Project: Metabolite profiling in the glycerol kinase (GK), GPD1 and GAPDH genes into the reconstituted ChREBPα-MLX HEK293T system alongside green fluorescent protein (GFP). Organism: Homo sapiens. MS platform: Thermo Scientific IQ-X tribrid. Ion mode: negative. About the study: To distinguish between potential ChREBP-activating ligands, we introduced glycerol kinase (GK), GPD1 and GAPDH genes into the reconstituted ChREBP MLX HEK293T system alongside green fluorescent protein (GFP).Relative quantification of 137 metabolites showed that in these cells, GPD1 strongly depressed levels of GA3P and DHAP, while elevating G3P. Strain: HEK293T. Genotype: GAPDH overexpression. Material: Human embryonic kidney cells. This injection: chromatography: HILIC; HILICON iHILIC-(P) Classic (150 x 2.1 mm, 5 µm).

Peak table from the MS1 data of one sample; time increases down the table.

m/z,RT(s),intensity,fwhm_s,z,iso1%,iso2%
178.843,645,1.2e4,22,-,-,-
133.014,646,1.3e5,13,1,4,-
616.982,646,4.4e4,8,1,17,-
113.024,646,4.4e4,57,-,-,-
601.008,646,2.1e4,10,-,-,-
289.010,646,2.0e4,8,-,-,-
638.964,646,1.5e4,10,-,-,-
654.938,646,1.5e4,8,-,-,-
372.970,646,1.4e4,24,-,-,-
116.900,646,1.3e4,13,-,-,-
237.007,648,1.6e5,8,1,8,-
115.004,648,5.2e4,14,-,-,-
120.996,648,1.9e4,8,-,-,-
399.010,648,1.3e4,8,-,-,-
134.895,649,5.0e4,16,-,-,-
96.977,649,2.9e4,8,-,-,-
131.994,649,2.5e4,8,-,-,-
176.843,649,2.0e4,21,-,-,-
136.892,649,1.6e4,14,-,-,-
194.906,651,1.4e5,11,-,-,-
101.024,651,1.3e5,27,-,-,-
404.131,651,2.7e4,8,-,-,-
272.883,651,2.2e4,10,-,-,-
195.906,651,2.0e4,11,-,-,-
208.934,651,1.3e4,8,-,-,-
226.980,651,1.3e4,10,-,-,-
126.031,653,4.2e4,29,-,-,-
145.014,653,4.0e4,8,-,-,-
233.030,653,3.1e4,8,-,-,-
390.115,653,2.6e4,8,1,18,-
143.915,653,2.0e4,27,-,-,-
116.900,653,1.5e4,35,-,-,-
132.030,654,3.3e4,10,-,-,-
175.036,654,2.9e4,8,-,-,-
272.992,654,2.1e4,10,-,-,-
482.038,654,1.7e4,8,-,-,-
429.020,654,1.5e4,10,-,-,-
388.944,656,5.8e4,11,1,8,-
442.017,657,7.7e4,10,1,12,-
532.967,657,6.5e4,6,1,19,-
559.938,657,5.5e4,11,1,12,8
581.909,657,3.2e4,11,1,29,21
90.971,657,3.1e4,14,-,-,-
272.472,657,2.9e4,10,-,-,-
74.994,657,2.7e4,11,-,-,-
551.945,657,1.9e4,10,-,-,-
533.469,657,1.7e4,10,2,72,-
565.934,657,1.6e4,11,1,25,-
603.973,657,1.6e4,10,1,34,-
641.929,657,1.3e4,10,-,-,-
463.986,657,1.2e4,8,-,-,-
586.958,657,1.2e4,10,-,-,-
96.960,659,2.5e4,14,-,-,-
246.062,660,1.5e4,8,-,-,-
376.099,660,1.3e4,9,-,-,-
362.084,662,2.0e4,8,-,-,-
438.082,662,1.3e4,8,-,-,-
201.135,664,3.6e4,13,-,-,-
210.992,664,1.3e4,9,-,-,-
126.031,665,4.5e4,8,-,-,-
74.025,667,2.0e5,256,-,-,-
125.024,667,3.7e4,253,-,-,-
174.988,667,1.3e4,6,-,-,-
208.934,668,7.5e4,29,-,-,-
210.931,668,3.0e4,29,-,-,-
286.912,668,1.8e4,29,-,-,-
102.020,670,7.6e4,30,1,5,-
91.030,670,3.7e4,281,-,-,-
130.087,672,1.2e5,256,-,-,-
126.031,672,5.0e4,11,-,-,-
272.883,672,3.6e4,24,-,-,-
96.977,672,3.5e4,14,-,-,-
176.843,672,2.3e4,17,-,-,-
180.840,672,1.6e4,17,-,-,-
136.892,672,1.4e4,33,-,-,-
89.022,673,3.1e4,54,-,-,-
178.843,673,1.6e4,16,-,-,-
116.900,673,1.3e4,19,-,-,-
116.928,675,1.0e5,29,-,-,-
115.040,675,3.1e4,281,-,-,-
174.041,675,3.0e4,19,-,-,-
192.911,675,1.1e4,22,-,-,-
195.906,676,3.4e4,30,1,8,-
117.929,676,1.2e4,35,-,-,-
91.029,678,2.6e4,281,-,-,-
209.009,678,2.3e4,10,-,-,-
114.902,680,4.1e4,367,-,-,-
232.924,680,1.8e4,30,-,-,-
235.953,680,1.5e4,29,-,-,-
99.009,680,1.3e4,33,-,-,-
236.861,680,1.3e4,30,-,-,-
112.055,680,1.3e4,24,-,-,-
172.025,680,1.1e4,8,-,-,-
112.937,681,1.5e5,6,-,-,-
102.020,681,7.7e4,16,-,-,-
95.980,681,5.9e4,52,-,-,-
112.986,683,1.3e5,68,-,-,-
100.986,683,5.7e4,76,-,-,-
134.865,683,2.2e4,13,-,-,-
138.941,683,1.6e4,33,-,-,-
172.958,684,1.2e5,30,-,-,-
126.031,684,4.8e4,16,-,-,-
116.035,684,4.1e4,306,-,-,-
132.868,684,2.9e4,14,-,-,-
224.165,684,1.3e4,25,-,-,-
90.028,686,1.3e5,227,-,-,-
173.957,686,1.3e4,29,-,-,-
327.181,686,1.2e4,32,-,-,-
128.072,686,1.2e4,27,-,-,-
96.977,687,3.2e4,10,-,-,-
154.947,687,3.0e4,30,-,-,-
220.887,687,1.9e4,32,-,-,-
99.009,687,1.5e4,20,-,-,-
89.027,689,8.6e4,46,-,-,-
94.993,689,8.5e4,39,-,-,-
124.007,689,3.1e4,30,-,-,-
94.983,689,2.4e4,46,-,-,-
116.900,689,1.5e4,35,-,-,-
96.972,689,1.2e4,25,-,-,-
473.038,691,5.1e4,8,-,-,-
236.015,691,3.1e4,8,-,-,-
204.034,691,2.6e4,8,-,-,-
170.997,691,2.4e4,37,-,-,-
110.025,694,9.7e4,5,1,9,-
380.000,694,1.2e4,14,-,-,-
110.025,697,1.6e5,8,1,5,-
641.131,697,1.5e5,8,1,28,-
128.527,697,1.5e5,8,-,-,-
679.087,697,1.4e5,8,1,25,13
146.046,697,1.3e5,9,1,6,-
358.018,697,1.1e5,11,1,14,6
663.113,697,8.9e4,8,1,24,-
172.061,697,8.2e4,8,1,9,-
284.041,697,8.0e4,9,1,15,-
173.009,697,7.7e4,11,1,7,-
342.044,697,6.9e4,11,1,12,-
137.533,697,5.0e4,8,-,-,-
75.513,697,3.6e4,8,-,-,-
196.061,697,3.4e4,9,-,-,-
75.514,697,2.9e4,9,-,-,-
87.045,697,2.6e4,257,-,-,-
424.036,697,2.5e4,8,-,-,-
380.029,697,2.3e4,9,-,-,-
717.042,697,2.2e4,11,1,25,22
586.217,697,2.1e4,8,-,-,-
258.062,697,2.1e4,8,-,-,-
210.992,697,2.0e4,6,-,-,-
84.009,697,2.0e4,256,-,-,-
129.019,697,2.0e4,9,-,-,-
665.088,697,1.3e4,8,-,-,-
129.029,697,1.3e4,8,-,-,-
362.031,697,1.2e4,9,-,-,-
419.987,698,7.3e4,8,1,17,-
320.084,698,5.0e4,9,-,-,-
302.067,698,2.9e4,11,-,-,-
701.068,698,2.7e4,9,1,21,-
107.522,698,2.0e4,9,-,-,-
320.090,698,1.8e4,8,-,-,-
150.522,698,1.7e4,9,-,-,-
80.015,700,3.5e4,11,-,-,-
174.041,703,2.7e4,6,-,-,-
94.984,703,2.5e4,183,-,-,-
395.974,703,1.3e4,12,-,-,-
131.082,706,9.3e4,14,1,5,-
126.031,706,4.8e4,14,1,4,-
172.958,708,1.5e5,38,-,-,-
95.980,708,5.9e4,27,-,-,-
197.097,708,1.1e4,284,-,-,-
102.019,711,7.9e4,19,-,-,-
98.967,713,1.1e5,220,-,-,-
124.007,713,3.8e4,10,-,-,-
100.004,713,1.2e4,257,-,-,-
100.985,714,5.9e4,19,-,-,-
248.973,716,5.6e4,316,-,-,-
123.902,716,2.1e4,287,-,-,-
116.900,716,1.5e4,27,-,-,-
232.924,717,1.9e4,38,-,-,-
505.979,719,2.9e4,8,-,-,-
159.114,719,2.4e4,13,-,-,-
173.957,721,1.5e4,38,-,-,-
116.928,729,9.5e4,75,-,-,-
102.019,732,7.8e4,45,1,4,-
95.980,733,6.0e4,42,-,-,-
220.887,733,2.4e4,40,-,-,-
236.861,733,2.0e4,42,-,-,-
77.969,733,1.2e4,185,-,-,-
112.985,735,1.3e5,34,-,-,-
224.165,735,2.1e4,37,-,-,-
204.913,737,1.2e4,37,-,-,-
157.123,738,1.4e4,299,-,-,-
306.171,738,1.2e4,183,-,-,-
485.198,740,1.8e4,11,-,-,-
174.040,740,1.7e4,16,-,-,-
116.900,740,1.3e4,13,-,-,-
272.883,741,4.8e4,8,-,-,-
195.905,741,4.7e4,8,1,7,-
272.150,741,1.5e4,11,-,-,-
192.911,741,1.4e4,10,-,-,-
111.009,743,1.9e5,6,1,5,-
118.942,743,1.8e5,10,-,-,-
265.147,743,1.2e5,16,1,13,4
165.019,743,8.0e4,128,-,-,-
276.847,743,6.4e4,10,-,-,-
158.925,743,3.7e4,10,-,-,-
170.997,743,3.3e4,100,-,-,-
173.009,743,2.4e4,6,-,-,-
314.803,743,2.2e4,10,-,-,-
96.960,743,2.1e4,8,-,-,-
129.019,743,2.1e4,30,-,-,-
298.829,743,2.0e4,10,-,-,-
103.999,743,1.7e4,56,-,-,-
135.945,743,1.6e4,17,-,-,-
200.986,743,1.5e4,6,-,-,-
196.903,743,1.4e4,8,-,-,-
240.896,743,1.3e4,10,-,-,-
88.988,743,1.2e4,6,-,-,-
320.062,743,1.2e4,10,-,-,-
121.029,745,8.0e4,257,-,-,-
260.873,745,3.2e4,10,-,-,-
235.953,745,2.0e4,13,-,-,-
208.934,746,6.6e4,6,-,-,-
210.931,746,3.0e4,18,-,-,-
286.912,746,1.4e4,46,-,-,-
112.985,748,1.3e5,28,-,-,-
173.957,749,1.4e4,130,-,-,-
116.899,749,1.2e4,16,-,-,-
237.124,753,6.5e4,70,-,-,-
239.140,753,2.6e4,181,-,-,-
258.171,753,2.0e4,24,-,-,-
293.176,753,1.5e4,128,1,18,-
145.090,753,1.4e4,9,-,-,-
170.082,754,1.4e4,109,-,-,-
145.103,756,7.1e4,11,1,12,25
319.063,756,5.5e4,17,-,-,-
329.159,756,3.8e4,16,1,12,8
145.094,756,2.3e4,11,-,-,-
327.181,756,1.7e4,56,1,19,-
169.098,757,7.9e4,19,1,9,-
154.062,757,1.8e4,24,-,-,-
185.091,757,1.3e4,17,-,-,-
223.088,757,1.3e4,16,-,-,-
313.185,759,9.1e4,16,1,12,-
146.095,759,3.0e4,13,-,-,-
135.030,759,1.5e4,86,-,-,-
230.075,759,1.3e4,16,-,-,-
201.064,759,1.3e4,19,-,-,-
145.109,759,1.1e4,13,-,-,-
145.091,760,2.2e4,8,-,-,-
308.186,760,1.9e4,48,-,-,-
309.170,760,1.9e4,78,1,25,-
544.284,760,1.1e4,11,-,-,-
318.858,768,1.1e5,10,-,-,-
101.024,768,1.0e5,10,-,-,-
158.925,768,4.2e4,10,-,-,-
208.934,768,3.3e4,79,-,-,-
195.906,768,1.6e4,16,-,-,-
272.883,768,1.5e4,14,-,-,-
210.931,768,1.2e4,16,-,-,-
356.814,768,1.2e4,10,-,-,-
116.900,770,1.3e4,53,-,-,-
96.977,772,3.6e4,72,-,-,-
154.947,773,3.5e4,133,-,-,-
131.082,779,1.8e5,14,1,5,-
211.060,779,4.0e4,14,1,6,8
195.086,781,2.5e4,14,-,-,-
156.078,781,1.6e4,14,-,-,-
99.009,781,1.2e4,19,-,-,-
134.865,783,2.2e4,6,-,-,-
133.014,787,8.6e4,6,-,-,-
124.007,787,7.4e4,6,-,-,-
174.041,787,2.8e4,8,-,-,-
181.072,787,2.6e4,304,-,-,-
505.988,787,2.6e4,6,-,-,-
215.033,787,2.3e4,6,-,-,-
144.030,787,1.6e4,284,-,-,-
611.144,787,1.4e4,8,-,-,-
426.022,787,1.2e4,6,-,-,-
143.915,791,1.4e4,14,-,-,-
187.120,797,3.9e4,13,1,8,-
140.996,797,2.5e4,288,-,-,-
126.031,799,5.3e4,29,-,-,-
96.977,799,3.7e4,14,-,-,-
129.019,799,1.2e4,16,-,-,-
95.980,802,6.1e4,111,-,-,-
112.985,805,1.2e5,40,-,-,-
112.999,805,1.7e4,257,-,-,-
178.843,807,2.1e4,186,-,-,-
96.977,810,3.7e4,24,-,-,-
398.824,810,2.9e4,10,-,-,-
209.893,812,1.4e4,10,-,-,-
112.985,816,1.2e5,10,-,-,-
116.900,816,1.2e4,15,-,-,-
101.024,820,1.1e5,106,-,-,-
123.056,820,1.6e4,257,-,-,-
86.025,821,2.3e4,256,-,-,-
250.947,821,1.2e4,116,-,-,-
124.040,823,3.6e4,284,-,-,-
172.970,823,1.9e4,124,-,-,-
154.960,823,1.2e4,124,-,-,-
112.986,826,1.2e5,16,-,-,-
126.031,826,5.8e4,16,-,-,-
91.040,828,2.6e4,254,-,-,-
97.041,828,1.9e4,257,-,-,-
129.019,828,1.2e4,19,-,-,-
116.900,829,1.3e4,10,-,-,-
106.041,831,1.5e4,75,-,-,-
133.052,831,1.4e4,281,-,-,-
171.077,831,1.4e4,365,-,-,-
178.840,831,1.2e4,126,-,-,-
134.047,833,1.9e5,75,-,-,-
94.983,833,3.0e4,180,-,-,-
122.025,833,2.7e4,257,-,-,-
96.977,834,3.3e4,11,-,-,-
96.009,836,5.8e4,282,-,-,-
93.034,836,2.7e4,238,-,-,-
112.055,837,1.2e4,68,-,-,-
96.977,842,3.3e4,8,-,-,-
113.036,842,1.9e4,259,-,-,-
129.019,844,1.3e4,16,-,-,-
166.054,846,3.8e4,256,-,-,-
80.965,847,7.9e4,256,-,-,-
98.025,849,1.5e5,281,-,-,-
126.031,849,5.6e4,13,-,-,-
83.025,849,1.4e4,83,-,-,-
176.843,852,3.3e4,186,-,-,-
91.022,852,2.2e4,256,-,-,-
94.030,852,2.2e4,256,-,-,-
71.014,852,2.1e4,185,-,-,-
180.840,852,2.0e4,186,-,-,-
121.041,854,8.8e4,18,-,-,-
125.035,854,1.6e4,257,-,-,-
123.045,855,2.2e4,259,-,-,-
129.019,855,1.2e4,10,-,-,-
112.986,857,1.2e5,29,-,-,-
89.027,857,7.7e4,39,-,-,-
95.025,857,2.0e4,256,-,-,-
96.977,860,3.7e4,13,-,-,-
105.019,862,1.5e4,75,-,-,-
75.009,863,3.6e4,256,-,-,-
99.009,863,1.3e4,78,-,-,-
116.900,863,1.2e4,13,-,-,-
148.040,865,1.8e4,306,-,-,-
121.041,867,8.9e4,32,-,-,-
270.812,867,3.1e4,246,-,-,-
126.905,868,6.5e4,256,-,-,-
95.980,868,5.9e4,8,-,-,-
126.031,868,5.4e4,15,-,-,-
127.015,868,3.4e4,286,-,-,-
101.061,868,2.0e4,256,-,-,-
109.041,870,2.7e4,145,-,-,-
82.030,871,4.1e4,257,-,-,-
236.861,871,2.9e4,97,-,-,-
198.905,873,1.8e4,100,-,-,-
99.020,873,1.8e4,256,-,-,-
89.029,873,1.2e4,37,-,-,-
224.165,875,3.1e4,138,-,-,-
102.020,876,7.7e4,54,-,-,-
93.034,876,2.7e4,19,-,-,-
276.853,876,1.8e4,65,-,-,-
95.986,876,1.8e4,129,-,-,-
154.915,876,1.5e4,107,-,-,-
160.949,878,7.5e4,107,-,-,-
72.970,878,5.3e4,127,-,-,-
126.031,878,5.3e4,18,1,7,15
220.887,878,4.6e4,97,-,-,-
96.977,878,3.4e4,23,-,-,-
132.868,878,3.0e4,6,-,-,-
134.865,878,2.2e4,10,-,-,-
255.233,880,3.7e4,371,-,-,-
120.972,880,2.4e4,167,-,-,-
342.825,880,1.3e4,18,-,-,-
112.986,881,1.1e5,10,-,-,-
260.879,881,2.8e4,15,-,-,-
118.958,881,2.6e4,126,-,-,-
326.851,881,2.5e4,7,-,-,-
212.075,881,2.2e4,290,-,-,-
366.844,881,1.6e4,8,-,-,-
94.982,883,3.9e4,186,-,-,-
112.054,883,1.8e4,83,-,-,-
432.815,883,1.7e4,7,-,-,-
134.985,884,1.9e4,8,-,-,-
74.962,886,2.6e4,8,-,-,-
100.989,886,1.8e4,21,-,-,-
200.957,886,1.5e4,13,-,-,-
118.952,886,1.2e4,17,-,-,-
266.929,888,1.3e4,11,-,-,-
150.999,891,1.2e4,17,-,-,-
180.926,892,4.5e4,15,-,-,-
182.923,892,1.3e4,14,-,-,-
147.963,894,1.2e5,21,-,-,-
129.017,894,4.3e4,22,-,-,-
246.898,894,3.0e4,14,-,-,-
229.966,894,2.9e4,17,-,-,-
196.956,894,2.8e4,17,-,-,-
162.952,894,2.6e4,9,-,-,-
441.894,894,2.0e4,14,-,-,-
318.915,894,1.7e4,15,-,-,-
216.971,894,1.7e4,17,-,-,-
124.002,894,1.6e4,23,-,-,-
124.963,894,1.6e4,20,-,-,-
